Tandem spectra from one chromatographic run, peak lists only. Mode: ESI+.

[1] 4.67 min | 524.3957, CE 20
strong (>30%): 104.107 184.073 522.356
medium (5-30%): 185.076
weak (<5%): 86.097 105.110 506.363

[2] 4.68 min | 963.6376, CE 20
strong (>30%): 496.340 524.371 963.638
medium (5-30%): 468.308 522.355 525.376

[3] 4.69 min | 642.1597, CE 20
strong (>30%): 642.155
medium (5-30%): 89.060

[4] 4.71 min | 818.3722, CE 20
strong (>30%): 89.060 101.096 103.077 133.087 147.104 191.126 496.343

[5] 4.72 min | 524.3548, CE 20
strong (>30%): 104.107 184.073 522.356
medium (5-30%): 185.077
weak (<5%): 86.097 105.111 506.363

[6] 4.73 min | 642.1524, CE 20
strong (>30%): 642.154
medium (5-30%): 89.060 133.087

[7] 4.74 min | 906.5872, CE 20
strong (>30%): 496.341
medium (5-30%): 497.345
weak (<5%): 89.060 498.349

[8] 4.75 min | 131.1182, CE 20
strong (>30%): 86.097

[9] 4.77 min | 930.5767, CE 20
strong (>30%): 496.341
medium (5-30%): 497.345 522.357 524.371
weak (<5%): 498.350 520.340 525.376

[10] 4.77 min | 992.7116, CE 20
strong (>30%): 496.341 989.656
medium (5-30%): 104.107 184.073 497.345 498.349 599.439 990.666

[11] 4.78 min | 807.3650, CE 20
strong (>30%): 87.045 87.081 89.060 103.076 133.086 147.102 191.128 496.342
medium (5-30%): 145.122 177.113

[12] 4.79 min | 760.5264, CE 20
strong (>30%): 89.060 103.076 133.086 147.102 184.073 758.567
medium (5-30%): 87.080 101.061 115.111 159.138 177.113 191.127

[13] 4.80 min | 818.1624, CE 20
strong (>30%): 89.060 103.076 133.086 147.101 496.344
medium (5-30%): 101.096 177.112 191.128 497.348

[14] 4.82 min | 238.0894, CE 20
strong (>30%): 103.039 134.096 238.088

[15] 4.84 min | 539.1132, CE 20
strong (>30%): 539.114
medium (5-30%): 104.108 184.074

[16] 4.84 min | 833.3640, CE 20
strong (>30%): 87.044 87.082 89.060 103.076 133.086 147.102 159.138 191.128 496.341

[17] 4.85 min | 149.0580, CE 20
strong (>30%): 86.060

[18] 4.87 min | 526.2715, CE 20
strong (>30%): 104.107 184.073 524.372
medium (5-30%): 185.076 506.361
weak (<5%): 86.097 105.111 523.359

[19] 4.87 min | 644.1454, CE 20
strong (>30%): 642.155
medium (5-30%): 89.060

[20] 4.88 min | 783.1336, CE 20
strong (>30%): 89.060 103.075 133.086 145.122 147.102 159.137 177.112 184.072 191.130
medium (5-30%): 101.060 101.095 115.112 129.091 235.156 496.347

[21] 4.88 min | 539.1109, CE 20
strong (>30%): 539.113
medium (5-30%): 104.108 184.074

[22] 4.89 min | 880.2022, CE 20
strong (>30%): 89.060 101.095 133.086 468.310 496.341 603.539

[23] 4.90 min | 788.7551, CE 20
strong (>30%): 89.060 133.086 191.128 786.604
medium (5-30%): 101.060 101.097 103.076 147.100 159.138 177.113

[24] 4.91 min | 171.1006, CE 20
strong (>30%): 83.085

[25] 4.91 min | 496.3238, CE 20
strong (>30%): 104.107 184.073
weak (<5%): 86.097 105.111 185.077 478.332

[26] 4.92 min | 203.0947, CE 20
strong (>30%): 97.101 125.096 171.101 189.109

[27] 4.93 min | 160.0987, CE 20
strong (>30%): 100.076

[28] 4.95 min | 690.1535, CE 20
strong (>30%): 89.060 103.076 133.086 147.102 184.073
medium (5-30%): 129.091 177.113 191.128

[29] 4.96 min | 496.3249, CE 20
strong (>30%): 104.107 184.073
medium (5-30%): 185.076 478.331
weak (<5%): 86.097 105.111

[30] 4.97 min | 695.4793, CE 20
strong (>30%): 89.060 103.076 133.086
medium (5-30%): 117.091 147.102 177.111

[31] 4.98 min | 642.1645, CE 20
strong (>30%): 642.155
medium (5-30%): 89.061 103.076

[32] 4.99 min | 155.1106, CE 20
strong (>30%): 136.040 153.065

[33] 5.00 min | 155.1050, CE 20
strong (>30%): 108.044 136.040 153.065

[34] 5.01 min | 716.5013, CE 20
strong (>30%): 89.060 103.075 133.086 147.102 177.112 191.127
medium (5-30%): 117.090

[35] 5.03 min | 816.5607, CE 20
strong (>30%): 89.060 103.076 133.087 147.101 496.340 497.345
medium (5-30%): 87.081 117.092 129.091 159.138 177.113 191.128

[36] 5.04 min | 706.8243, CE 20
strong (>30%): 89.060 103.076 133.085 147.101 184.073
medium (5-30%): 177.112 191.128 518.324

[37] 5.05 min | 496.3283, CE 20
strong (>30%): 104.107 184.073
medium (5-30%): 185.077 478.331
weak (<5%): 86.097 105.111

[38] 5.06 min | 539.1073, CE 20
strong (>30%): 539.112
medium (5-30%): 104.108 184.075

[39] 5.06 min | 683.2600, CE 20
strong (>30%): 89.061 103.076 133.086 147.102 663.450 664.456 683.258
medium (5-30%): 177.109 333.147

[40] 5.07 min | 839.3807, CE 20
strong (>30%): 87.081 89.060 103.076 133.086 496.340 524.369
medium (5-30%): 101.097 147.101 177.112 191.128 522.356

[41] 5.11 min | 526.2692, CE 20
strong (>30%): 104.107 184.073 524.372
weak (<5%): 86.096 105.111 185.076 287.201 463.233 506.362 523.360

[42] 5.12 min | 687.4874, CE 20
strong (>30%): 89.060 103.076 133.086 147.101 177.113
medium (5-30%): 101.097 117.091 131.106 184.074 191.127

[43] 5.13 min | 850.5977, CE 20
strong (>30%): 89.060 103.076 133.086 147.101
medium (5-30%): 87.081 101.098 115.113 177.114 191.129 205.143 496.338

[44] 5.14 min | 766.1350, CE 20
strong (>30%): 89.060 103.076 133.086 147.102
medium (5-30%): 73.065 87.080 101.097 117.092 129.092 145.122 161.116 177.111 191.128

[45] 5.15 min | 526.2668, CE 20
strong (>30%): 104.108 184.073 524.373
weak (<5%): 86.097 105.111 185.077 287.201 463.234 506.362 523.361

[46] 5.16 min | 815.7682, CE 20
strong (>30%): 89.060 103.076 133.086 496.341 497.343
medium (5-30%): 87.081 101.059 117.092 129.091 131.106 147.102 177.112 191.128 205.144 498.353

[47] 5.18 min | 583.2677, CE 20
strong (>30%): 295.107 297.122 581.243
medium (5-30%): 155.010 253.097 298.126 299.135 341.307 524.377

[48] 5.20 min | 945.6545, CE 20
strong (>30%): 496.341
medium (5-30%): 497.344 498.342 945.658
weak (<5%): 89.060 103.076 133.088 147.100 463.240 510.358 524.370 944.064

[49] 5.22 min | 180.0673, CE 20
strong (>30%): 105.034

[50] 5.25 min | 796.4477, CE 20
strong (>30%): 496.341
medium (5-30%): 89.060 103.075 117.091 133.086 145.122 147.102 177.112 184.073 191.127 497.345 794.557 794.726
weak (<5%): 87.045 87.081 101.097 129.091 131.106 159.138 161.117 205.143 249.171 498.347 793.547 794.049 794.866 794.892

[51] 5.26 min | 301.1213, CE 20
strong (>30%): 255.113

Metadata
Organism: Homo sapiens
MS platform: Bruker Impact II QqTOF
Study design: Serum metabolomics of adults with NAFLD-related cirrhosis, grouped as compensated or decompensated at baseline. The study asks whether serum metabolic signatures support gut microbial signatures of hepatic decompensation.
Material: serum
Method: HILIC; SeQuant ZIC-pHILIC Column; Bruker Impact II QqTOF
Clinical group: compensated NAFLD-related cirrhosis
Sample: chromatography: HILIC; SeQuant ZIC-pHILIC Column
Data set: Cirrhosis-related metabolomics study
